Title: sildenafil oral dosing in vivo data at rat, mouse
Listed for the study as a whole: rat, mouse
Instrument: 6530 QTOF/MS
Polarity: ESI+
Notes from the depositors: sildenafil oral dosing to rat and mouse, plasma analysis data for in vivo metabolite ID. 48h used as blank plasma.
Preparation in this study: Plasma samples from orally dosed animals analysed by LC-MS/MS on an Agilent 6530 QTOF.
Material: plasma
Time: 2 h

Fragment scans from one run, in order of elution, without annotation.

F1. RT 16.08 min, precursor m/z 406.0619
x: [110.9714,113.9627,115.9587,122.0708,123.0717,123.9836,124.0783,124.9832,125.9835,126.9443,126.9653,127.9528,128.9431,129.0581,130.9537,136.9315,139.0784,145.9149,154.9683,167.9711,170.0690,174.9364,175.0704,181.0238,200.1655,218.9211,227.1713,372.8609]
h: [11,36,17,7,5,100,16,13,8,34,29,5,5,7,6,6,7,6,12,21,12,7,7,10,6,6,5,10]

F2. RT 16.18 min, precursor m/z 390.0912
x: [109.0538,109.9769,110.9823,111.0428,123.0548,126.9716,127.9722,130.9440,135.0764,135.1136,135.1583,144.9733,153.0333,154.0420,154.9573,169.0900,170.0720,174.0860,193.9114,206.0740,221.0633,228.0708,230.9295,232.1241,243.1252,249.1095,298.8741,341.1866]
h: [53,37,39,16,32,100,19,81,19,62,23,38,32,31,34,31,31,27,30,25,24,31,29,21,17,18,31,19]

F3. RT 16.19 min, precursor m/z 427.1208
x: [105.0692,114.9983,115.9604,117.0091,121.1034,126.9695,130.9465,136.0707,142.9922,143.0455,143.0955,143.9593,143.9968,147.9572,149.9640,159.1172,162.9696,163.9228,168.9740,185.1317,186.9812,187.1014,187.1297,187.9839,213.1608,218.9283,250.9419,390.8740]
h: [5,13,3,6,7,5,4,4,100,10,4,3,4,3,4,3,4,5,14,3,70,3,3,6,3,3,32,3]

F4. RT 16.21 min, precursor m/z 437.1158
x: [102.0162,104.1019,110.9731,113.0024,119.9173,120.0228,126.9680,127.0113,128.9978,130.9449,131.0117,142.9929,143.9855,154.9666,155.0192,157.0312,169.1110,171.1241,173.0098,174.9303,175.0734,175.9393,185.0310,185.0541,186.9813,218.9295,235.0717,250.9500]
h: [15,10,29,24,12,12,89,11,25,14,16,71,11,29,17,14,8,8,10,13,9,8,11,9,100,9,10,14]

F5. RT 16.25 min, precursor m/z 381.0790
x: [100.0181,109.0619,109.0968,109.1396,113.0176,115.0066,121.0301,126.9502,131.0801,133.0960,137.0962,141.0630,142.9959,143.0492,143.0963,143.9943,154.9548,161.9206,166.9261,168.9689,172.9460,186.9740,210.9263,218.8378,224.1062,228.1437,235.0634,246.1205]
h: [16,44,23,12,20,21,19,34,14,23,12,25,100,13,12,36,34,31,15,27,20,35,32,13,12,12,26,18]

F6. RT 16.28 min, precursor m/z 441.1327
x: [100.9634,103.0036,110.9741,120.0124,121.0192,123.9885,126.9763,130.9437,139.9533,141.9921,142.9918,143.9897,146.9160,153.9296,157.0085,162.9573,168.9728,186.9802,193.9404,198.9431,201.0061,201.1524,219.8885,223.0800,236.9565,243.1631,250.9463,304.1066]
h: [19,8,12,8,15,8,7,10,5,8,86,5,6,8,14,11,16,100,5,9,5,6,5,9,5,6,10,7]

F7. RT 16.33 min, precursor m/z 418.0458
x: [100.9675,101.0088,102.9645,109.0669,114.9731,126.9415,128.0644,139.0631,142.9922,143.0290,143.0898,143.9751,155.9761,163.0203,168.9662,171.0576,174.9549,186.9777,192.1128,220.2010,229.1974,232.8998,234.1660,234.8950,250.9527,255.1198,334.8716,351.8505]
h: [100,33,38,33,75,47,21,41,64,23,44,49,22,24,45,29,22,96,30,40,22,24,35,24,34,25,37,25]

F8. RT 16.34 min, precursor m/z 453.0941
x: [103.9547,104.0022,105.9540,107.9062,110.9732,112.9649,114.9487,117.9568,123.9799,125.0552,126.9688,127.9546,130.9359,132.9433,142.9933,144.9365,144.9937,151.0361,169.9807,171.0097,172.9884,174.9356,178.9396,186.9806,189.0439,215.9118,215.9988,250.9318]
h: [100,16,39,10,14,12,13,10,54,12,38,23,12,17,21,14,31,12,11,25,11,29,12,52,10,10,12,14]

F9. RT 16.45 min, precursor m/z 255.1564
x: [103.0615,107.9295,109.0955,110.9638,111.0832,116.0645,116.9993,117.0672,119.0836,119.1219,123.0770,124.0839,128.0557,128.9986,130.0280,134.1051,135.1010,137.0907,138.9671,143.0774,144.9601,146.0644,146.9539,171.9896,172.9567,181.0370,196.0283,222.1188]
h: [26,21,12,11,28,26,26,20,26,10,22,18,19,11,12,12,15,37,13,10,100,13,13,10,68,10,13,10]

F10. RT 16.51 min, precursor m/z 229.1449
x: [100.9340,102.9976,104.0460,108.9841,109.1017,110.0919,112.9157,115.0599,116.0303,116.0606,118.0702,120.0439,120.0814,121.0913,123.0771,124.0031,128.0435,130.0692,144.0868,146.0825,146.9561,156.0835,157.0927,158.0957,163.0512,168.0584,189.0963,201.1054]
h: [37,39,81,46,100,43,29,52,25,54,78,38,81,32,27,30,37,96,40,30,22,37,32,52,26,34,51,38]

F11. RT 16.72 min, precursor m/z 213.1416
x: [104.9528,105.0686,107.0827,108.0879,111.0762,115.0512,118.0618,120.9477,122.0605,122.9370,123.0835,127.8627,128.0600,129.0669,131.9261,132.1366,134.8989,144.0733,155.0792,157.0414,157.0874,161.0672,168.9770,171.1119,172.1115,179.9392,201.9688,202.0309]
h: [69,27,67,19,42,100,37,76,22,35,20,35,18,34,56,20,27,23,24,24,26,40,19,31,44,20,23,19]

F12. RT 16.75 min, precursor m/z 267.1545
x: [103.0514,105.0679,107.0830,109.0457,109.0769,110.9870,116.0650,116.9958,117.0137,119.0117,119.0851,121.0570,122.0643,122.9295,123.0812,129.0686,131.0835,134.8936,136.0608,141.0633,144.0956,145.0848,151.0037,158.0943,158.9808,160.0850,161.9852,180.8728]
h: [49,100,49,29,15,17,18,29,19,15,90,15,14,15,23,20,57,46,50,20,22,17,33,17,27,29,14,25]

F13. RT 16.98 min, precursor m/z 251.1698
x: [102.9958,103.0521,105.0669,109.0693,109.0971,109.9655,116.9691,116.9850,117.0715,118.9173,119.0834,121.0763,121.1094,122.9819,130.0609,134.8889,135.1112,136.9247,139.1051,141.0723,147.0781,148.0837,150.0754,151.0423,170.0902,177.0518,178.0658,207.0504]
h: [73,24,100,28,27,33,31,29,25,29,35,36,20,19,19,56,20,28,22,45,58,21,22,25,28,28,28,41]

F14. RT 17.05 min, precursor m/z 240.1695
x: [105.0704,105.1063,107.0840,108.0405,109.0563,109.9268,110.0979,110.9640,111.0175,111.0673,111.0975,113.9592,115.9787,116.9979,120.9047,121.0921,123.0850,124.0774,126.0991,130.0764,138.0990,141.0593,155.1192,167.0482,168.0439,172.8645,195.1529,212.0563]
h: [100,25,83,35,18,27,69,19,20,18,40,22,16,30,19,25,19,18,21,27,22,33,72,31,44,21,20,18]

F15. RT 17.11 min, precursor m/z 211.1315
x: [102.0490,102.9905,104.0504,105.0398,105.0666,106.0628,107.0434,107.0855,109.0281,109.0636,109.1395,115.0452,116.0618,119.0832,120.0867,120.9551,123.0511,123.0835,128.9622,130.9736,131.9238,132.1312,135.0796,137.0957,138.9587,139.0706,145.0673,159.0820]
h: [27,22,42,25,53,53,26,22,48,100,16,30,28,42,49,59,36,23,38,16,50,16,42,29,22,33,23,28]

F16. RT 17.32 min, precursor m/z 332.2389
x: [101.0156,105.0695,109.0643,111.0155,111.0495,119.0869,120.0870,124.0854,125.0593,125.9613,128.9460,135.1078,137.0919,140.9126,145.0062,147.1155,149.0845,160.8307,164.8646,165.0853,171.0938,174.1730,186.1273,195.1197,214.8672,223.8395,256.8416,316.1565]
h: [27,43,100,85,51,52,40,28,50,36,32,38,34,87,34,69,39,86,61,29,35,43,30,27,42,34,29,37]

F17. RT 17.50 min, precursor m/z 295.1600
x: [105.0650,107.0850,109.0447,109.0960,111.0850,117.0617,119.0658,123.0813,131.0826,133.0996,133.9131,135.1051,136.9290,142.0716,144.0883,147.1078,150.0797,157.1034,158.9019,161.1249,163.1035,169.0901,194.0741,199.1311,201.1278,206.0588,232.1591,261.0657]
h: [41,47,73,55,56,38,25,100,39,50,23,29,28,84,30,37,24,48,32,57,39,25,27,29,62,60,28,34]

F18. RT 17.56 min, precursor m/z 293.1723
x: [103.0485,105.0718,107.0864,108.0777,111.0442,112.9771,116.9641,122.0632,123.0778,123.8615,128.9628,129.0619,135.0445,136.1089,137.1081,143.0795,144.9216,146.0641,150.0158,155.0827,158.8933,162.0645,163.9932,167.0110,167.0827,176.1000,211.9360,220.0417]
h: [26,48,22,61,22,26,21,44,100,23,27,22,31,27,45,28,43,36,33,42,41,26,27,21,31,31,26,35]

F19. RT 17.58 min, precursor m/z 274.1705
x: [100.9215,105.0690,107.0842,108.9004,108.9657,110.0644,112.9890,113.9590,114.9683,115.0217,115.0753,115.9813,117.0515,119.0841,125.0904,131.0130,133.1066,134.8910,144.9609,146.1050,146.9596,151.1144,157.0962,172.9550,173.9639,174.9541,190.8485,226.1265]
h: [47,61,81,35,34,38,45,38,44,42,44,38,46,42,57,94,45,52,77,40,33,39,100,94,65,72,60,68]

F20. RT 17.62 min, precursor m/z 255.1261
x: [105.0683,107.0835,108.9832,109.0653,111.0417,115.0537,117.0708,118.0731,119.0844,121.0649,121.0964,123.0803,125.0929,129.0675,131.0421,131.0797,132.0912,135.0800,136.0841,144.9608,145.0560,145.1004,145.9635,149.0945,151.0764,172.9541,173.0970,173.9585]
h: [12,7,15,3,2,4,4,2,3,5,7,3,3,3,2,5,3,95,13,94,5,2,6,10,4,100,3,8]

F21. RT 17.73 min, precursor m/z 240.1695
x: [100.9266,105.0709,107.0876,108.0459,108.0716,109.0984,110.0925,114.9496,118.0749,119.0828,120.9520,122.0630,123.0814,124.0834,127.8579,127.8788,131.0848,134.9878,136.0814,136.9983,140.0501,147.0809,147.1164,149.0906,152.8670,155.1084,158.0888,164.0406]
h: [19,54,33,30,30,19,100,18,21,13,62,21,58,23,15,14,23,15,26,29,20,23,17,14,24,25,30,28]

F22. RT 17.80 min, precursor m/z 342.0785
x: [117.0671,117.0971,131.0810,137.9635,138.9796,144.0721,144.9615,145.0586,145.9688,146.9626,149.0949,161.0929,165.0009,172.9542,173.9594,174.9500,175.0033,175.0504,175.1111,177.1277,188.8698,188.9177,194.8729,196.0503,211.0924,217.0891,226.0772,249.0252]
h: [16,6,12,7,7,5,13,10,12,14,8,8,8,100,17,83,9,6,6,6,6,5,5,6,6,7,10,12]

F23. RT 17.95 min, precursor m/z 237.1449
x: [101.0242,103.0460,105.0722,107.0474,110.0926,110.9717,113.0606,114.9860,115.0561,116.9306,119.0840,121.0693,121.0944,123.0754,124.0660,131.0813,132.8879,135.0826,136.0840,139.0805,145.0814,147.0165,148.0143,148.0723,149.0817,168.0743,210.0749,220.0680]
h: [40,27,40,24,38,26,56,24,40,23,61,36,44,100,23,27,24,51,54,77,24,27,29,29,23,21,24,23]

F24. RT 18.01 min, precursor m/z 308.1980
x: [101.0541,106.0750,108.0918,109.0722,112.9682,118.0781,118.9376,119.0900,124.0705,130.0304,135.0547,136.9334,140.9787,145.9090,153.0568,161.0899,169.0412,172.9340,181.1062,183.1213,187.1054,196.1327,197.1376,217.0421,218.0002,218.8206,219.1383,220.0826]
h: [26,9,22,32,15,12,21,11,10,16,11,12,10,13,15,10,14,18,10,10,12,100,13,13,15,10,24,11]

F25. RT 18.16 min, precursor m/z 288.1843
x: [100.9322,102.0067,107.0840,109.0678,110.1035,112.0385,113.8803,115.0524,119.1011,121.1129,123.0760,123.1118,125.0979,131.0796,132.9084,135.0737,135.1026,137.0845,138.0904,142.9188,147.0779,149.0895,161.0702,172.9366,179.1153,193.1245,210.8461,247.0892]
h: [43,25,100,85,33,29,28,21,26,23,49,79,25,27,31,43,38,21,49,46,22,39,23,32,28,31,29,21]

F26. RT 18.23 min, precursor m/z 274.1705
x: [106.0290,109.0631,109.0899,110.9475,111.0374,113.0625,114.9408,116.9425,118.9201,119.0845,122.0686,127.0444,130.9349,131.0022,131.0842,134.1053,139.0009,140.9476,144.9151,144.9607,146.9570,157.0979,172.9565,173.0723,173.9632,174.1220,174.9520,215.1176]
h: [20,27,17,17,25,27,20,16,13,29,13,19,14,13,24,32,15,18,14,70,48,17,100,25,28,15,54,31]

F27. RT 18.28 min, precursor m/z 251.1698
x: [101.9422,102.9936,105.0687,106.0792,107.0510,107.0849,109.9948,111.0470,116.9911,118.0736,118.9260,119.0919,120.0840,121.0016,121.0639,123.0800,126.9469,131.0918,134.8923,135.1061,140.9534,142.0724,152.8954,158.8801,169.0748,176.1068,184.0061,236.0552]
h: [38,20,100,40,17,94,16,33,18,32,17,21,45,14,19,35,16,35,49,19,13,19,27,16,16,13,13,24]

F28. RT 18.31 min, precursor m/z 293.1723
x: [101.0144,107.0832,108.0523,108.0856,109.0948,111.0392,116.9614,123.0780,126.9484,132.9389,134.8971,135.0726,135.1122,137.0442,144.0871,144.9655,146.8685,147.0861,148.9082,150.0877,152.9020,157.0930,159.1068,160.8913,165.0925,208.9839,217.0902,250.1636]
h: [43,78,60,39,40,46,38,100,38,60,59,35,43,50,36,35,46,83,33,31,57,69,67,38,81,50,54,31]

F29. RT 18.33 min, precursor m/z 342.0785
x: [102.0678,108.0340,110.0613,111.0413,111.0831,111.1225,112.0718,123.0787,133.0872,135.0800,136.9317,139.0917,144.9616,145.0994,147.1211,151.0717,156.0923,156.8811,172.9536,173.9597,174.9536,175.9592,180.8669,209.0338,239.1071,239.1382,268.1119,268.1520]
h: [4,4,4,3,12,3,4,7,3,3,8,3,9,3,3,7,4,4,100,6,53,3,8,4,4,3,4,4]

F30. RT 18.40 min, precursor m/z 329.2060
x: [105.0694,106.0675,107.0820,119.0828,125.0590,129.1057,130.0787,131.0833,133.0661,133.1031,135.0721,135.1163,137.0921,139.0699,145.0613,145.0999,151.1056,153.0418,154.0858,159.1115,162.8902,163.1045,175.9587,187.0641,205.9774,215.1337,253.0569,309.7421]
h: [85,55,79,72,76,52,76,90,55,79,43,81,100,62,50,99,53,42,50,63,44,77,52,45,45,62,52,47]

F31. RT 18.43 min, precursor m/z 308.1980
x: [101.9355,105.0726,107.0734,108.9159,109.0690,115.0291,117.0674,118.9184,119.0845,123.0775,125.0690,125.1070,130.0240,134.8828,137.9746,143.0813,146.8602,149.0887,149.9161,153.1059,155.0685,163.1010,183.1061,196.1311,198.0690,204.8985,217.7616,248.0963]
h: [19,29,29,26,31,27,21,21,29,96,25,18,21,22,25,27,27,19,50,18,22,29,27,100,20,18,20,21]

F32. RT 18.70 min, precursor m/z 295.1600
x: [108.9758,109.0621,109.1052,111.0407,113.0535,116.9784,123.0763,123.1050,124.9907,125.0520,128.8687,133.0988,138.9998,139.0634,142.9942,144.0981,146.0592,150.9284,151.0023,157.0599,165.0476,168.9843,183.0823,191.0143,193.0963,200.9133,211.1243,260.1799]
h: [34,100,83,22,37,49,65,30,36,36,24,29,41,59,30,40,29,25,31,33,59,30,40,21,48,23,27,29]

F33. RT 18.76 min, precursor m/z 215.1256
x: [100.9317,105.0640,110.9635,111.0831,111.9796,112.0736,112.1055,112.9628,112.9966,116.9923,117.0796,118.0371,118.9221,120.9587,121.0910,122.9642,128.0648,128.0870,132.0907,133.9315,135.9222,140.9061,142.0638,144.9657,145.0835,158.0966,185.1031,197.0367]
h: [35,44,64,64,32,50,26,100,27,37,40,76,84,27,53,42,91,62,40,71,37,37,69,42,48,83,26,29]

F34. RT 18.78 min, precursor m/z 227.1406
x: [100.9477,101.0406,102.9460,105.0682,107.0484,107.0792,108.9818,109.0581,109.0984,112.0967,116.0626,116.9926,119.0871,120.9511,120.9728,120.9991,122.9438,123.0808,135.0795,137.0998,139.1061,140.9482,142.0584,144.9575,145.0199,147.0086,155.0744,214.1542]
h: [31,12,8,31,9,10,48,24,35,18,8,25,17,10,7,8,12,41,13,12,10,10,14,100,10,8,8,11]

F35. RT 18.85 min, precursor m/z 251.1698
x: [103.0511,103.9649,104.9932,105.0681,107.0004,107.0455,107.0860,107.9072,111.0431,113.9549,115.0568,119.0847,122.0643,123.0787,129.0708,130.0706,133.0664,134.8882,135.0017,137.1119,142.0762,143.0623,148.0912,152.9010,159.0537,172.0511,173.0719,193.1054]
h: [43,58,49,35,50,56,61,40,34,37,55,100,44,43,30,43,36,70,31,53,45,50,29,51,30,32,49,35]

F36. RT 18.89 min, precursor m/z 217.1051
x: [100.9480,101.0246,101.0468,107.0770,108.9785,109.0903,109.1168,112.9960,116.9704,118.0623,118.9172,118.9379,120.9155,122.0967,125.0203,127.0129,127.0473,129.0092,129.0730,131.0250,134.0931,134.1238,144.0761,147.1041,149.1046,160.1037,160.9039,191.0099]
h: [100,35,26,31,38,54,43,42,33,39,61,44,33,33,33,28,49,27,27,73,47,23,78,46,39,52,34,26]

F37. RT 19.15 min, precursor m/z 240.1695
x: [100.9340,101.9301,101.9668,102.0302,110.0939,115.0533,117.0757,118.9275,120.9524,121.0148,121.0612,121.0963,122.0660,123.0774,124.0820,125.0704,126.1244,130.9265,132.8948,138.0456,141.0959,152.0603,155.0907,167.0850,174.8679,193.0659,196.1352,214.0617]
h: [32,33,25,24,100,23,32,40,28,24,30,32,25,47,22,21,41,20,31,23,22,27,21,32,45,29,39,27]

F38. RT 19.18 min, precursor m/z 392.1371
x: [121.0771,123.0544,125.0594,128.0464,133.0171,151.0730,158.0471,166.0914,167.1008,180.8667,182.8623,227.0898,227.1250,228.1047,237.1362,241.0723,254.0932,255.1170,256.1022,271.0868,283.1205,284.1240,299.1133,311.1468,336.0680,362.0663,364.1033,365.1066]
h: [13,27,12,13,12,14,13,29,15,12,13,13,12,15,13,14,22,64,57,12,88,23,100,20,12,13,26,12]

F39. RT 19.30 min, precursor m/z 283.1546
x: [105.0690,107.0813,108.9655,108.9939,109.0618,109.1060,111.0447,111.0722,111.9620,116.9980,121.0551,121.0988,121.1588,123.0831,132.0530,133.0605,135.0825,135.8731,149.0975,151.0713,151.1062,153.0452,155.0876,159.1339,176.9259,185.0962,193.1016,228.0916]
h: [54,27,16,26,29,21,65,28,20,20,18,100,14,46,16,23,28,15,24,14,16,23,20,20,20,18,16,16]

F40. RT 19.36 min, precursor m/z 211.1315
x: [100.9258,103.0476,104.8610,105.0030,105.0694,106.0681,107.0320,108.9693,109.0656,110.1053,119.0786,122.0685,123.0867,124.9638,127.0463,128.9180,131.0978,131.9339,132.9192,132.9839,133.0139,141.0616,146.0948,168.0797,172.0479,181.0861,181.1461,193.0439]
h: [37,41,19,15,92,18,35,53,100,25,14,21,12,28,13,13,18,33,14,38,18,24,18,56,21,36,13,24]

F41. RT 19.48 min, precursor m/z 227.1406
x: [100.9338,100.9592,101.9323,101.9538,102.9557,103.9721,104.9512,105.0724,107.0847,108.0590,108.0794,108.9839,109.0723,111.9039,115.0569,123.0385,123.0795,131.0727,137.0899,144.9589,145.0236,146.0887,149.0391,152.9029,171.0807,172.9559,182.0956,212.9933]
h: [22,19,13,21,10,7,6,15,17,8,10,22,37,7,11,6,32,20,8,100,7,6,9,6,12,11,15,15]

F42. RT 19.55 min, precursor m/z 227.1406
x: [100.9274,100.9548,101.9735,103.0549,104.0603,105.0671,105.0979,106.0616,106.0852,107.0867,108.0521,108.9843,109.0959,110.0647,112.8987,117.0600,119.0804,120.9535,122.0672,123.0779,123.1185,131.0859,132.9605,144.0790,144.9613,172.9602,186.0634,188.1377]
h: [18,31,14,13,6,28,7,10,7,17,9,47,15,9,7,27,21,16,10,7,6,7,10,10,100,16,8,8]

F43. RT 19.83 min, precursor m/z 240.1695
x: [100.9374,104.9480,105.0706,106.0718,107.0859,108.0378,109.0987,110.0960,111.0886,114.9536,114.9909,116.0670,116.9776,117.9919,119.0847,120.9528,122.0659,123.0880,126.1201,128.0600,131.0840,136.1174,137.0972,138.0924,150.9806,155.1133,156.1155,182.0931]
h: [56,30,62,38,44,28,56,94,47,52,38,36,44,33,100,50,41,62,36,56,35,50,31,29,29,35,29,29]

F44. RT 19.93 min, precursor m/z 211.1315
x: [104.0305,105.0723,107.0439,107.0806,109.0709,109.1193,115.0562,117.0615,118.0679,119.0924,120.9510,120.9937,121.0928,121.9484,122.0566,123.0775,123.8979,125.9721,127.0085,131.0689,134.8908,135.1114,140.0510,146.8843,153.0388,155.0526,168.0430,198.1230]
h: [22,91,46,47,100,28,40,18,37,40,93,23,39,24,50,20,19,28,19,31,32,63,45,74,31,20,42,39]

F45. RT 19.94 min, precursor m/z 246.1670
x: [100.9314,102.9922,103.0512,105.0702,106.0311,107.0166,107.0835,108.9118,109.0662,109.1062,114.9842,115.0571,116.9715,116.9963,119.0004,121.0842,122.9453,123.0813,124.9379,126.9426,135.0842,143.0543,144.0779,144.9136,148.9026,149.0040,155.0159,158.0933]
h: [72,84,85,45,34,44,64,54,100,37,93,77,80,40,60,71,60,38,64,50,40,51,47,61,44,49,68,39]

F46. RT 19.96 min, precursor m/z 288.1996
x: [100.9256,101.0624,107.0479,107.0896,108.0869,108.9525,109.0727,112.8961,118.9510,121.0655,128.9395,132.0933,133.0562,133.0922,135.0778,137.0581,137.0904,140.9726,144.9133,145.0572,145.0982,154.0324,171.0394,184.9202,202.0905,203.8446,227.1156,232.8478]
h: [69,23,35,100,20,21,42,26,20,37,48,19,19,45,18,21,29,32,22,58,52,21,19,30,22,19,19,19]

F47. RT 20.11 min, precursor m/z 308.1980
x: [105.0686,109.0635,109.1034,111.0115,111.0452,113.0650,117.0673,121.0552,123.0289,123.0751,130.9942,131.0607,132.8970,133.0607,142.9405,148.0753,151.0695,153.0006,156.0928,159.1102,159.1444,165.0817,169.0525,172.9335,196.1369,197.1313,235.1250,244.8693]
h: [10,21,26,20,25,33,19,13,11,28,15,12,12,20,13,11,17,15,31,13,11,13,14,14,100,11,11,10]

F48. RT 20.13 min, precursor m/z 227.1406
x: [100.9356,101.9941,103.0442,105.0679,106.0688,107.0802,108.9145,108.9826,109.0318,109.0620,109.0974,113.9676,114.0310,117.0757,118.9988,119.0870,120.9513,121.0598,121.0987,122.9410,123.0802,129.0708,132.0612,132.8989,141.0692,144.9594,153.8166,172.9552]
h: [36,11,9,20,11,25,10,71,12,24,12,25,10,16,13,26,17,9,28,11,26,18,13,11,16,100,8,9]

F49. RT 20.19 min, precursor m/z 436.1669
x: [109.1007,153.0583,163.0921,166.0994,186.0801,187.1206,208.0586,212.1038,225.1215,237.0464,238.0925,240.0694,247.1057,253.0752,254.0780,255.1148,256.0997,282.1095,283.1191,283.2797,284.1143,284.1725,299.1139,311.1514,312.1582,365.0931,366.0826,393.1198]
h: [6,5,6,10,5,8,5,6,5,5,6,5,6,5,11,9,13,10,100,5,25,8,30,13,6,22,6,15]

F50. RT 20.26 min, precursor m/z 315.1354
x: [106.0620,109.0643,119.0822,120.9912,132.0806,135.0786,143.0778,149.9012,155.0673,170.0730,180.0959,182.0919,183.0955,184.0937,186.0983,195.0677,197.1120,199.0844,199.1269,210.0910,211.0899,212.0922,213.0960,214.1087,227.1096,239.0851,240.0942,241.0872]
h: [75,43,41,56,48,58,52,47,73,54,42,53,62,64,42,45,60,44,85,60,58,100,62,54,75,66,50,57]

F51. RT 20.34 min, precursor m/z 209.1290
x: [102.0279,105.0327,105.0678,106.0799,109.0713,109.1053,109.1278,118.0500,118.9163,118.9564,119.0880,119.1225,120.0882,120.9506,123.0817,125.0157,128.0631,132.0778,134.8988,134.9334,145.9769,149.0235,149.0701,152.1092,156.0484,156.0715,176.9505,176.9796]
h: [52,29,100,28,19,36,14,19,42,14,70,26,22,44,30,19,12,21,13,13,15,20,27,27,20,14,18,12]
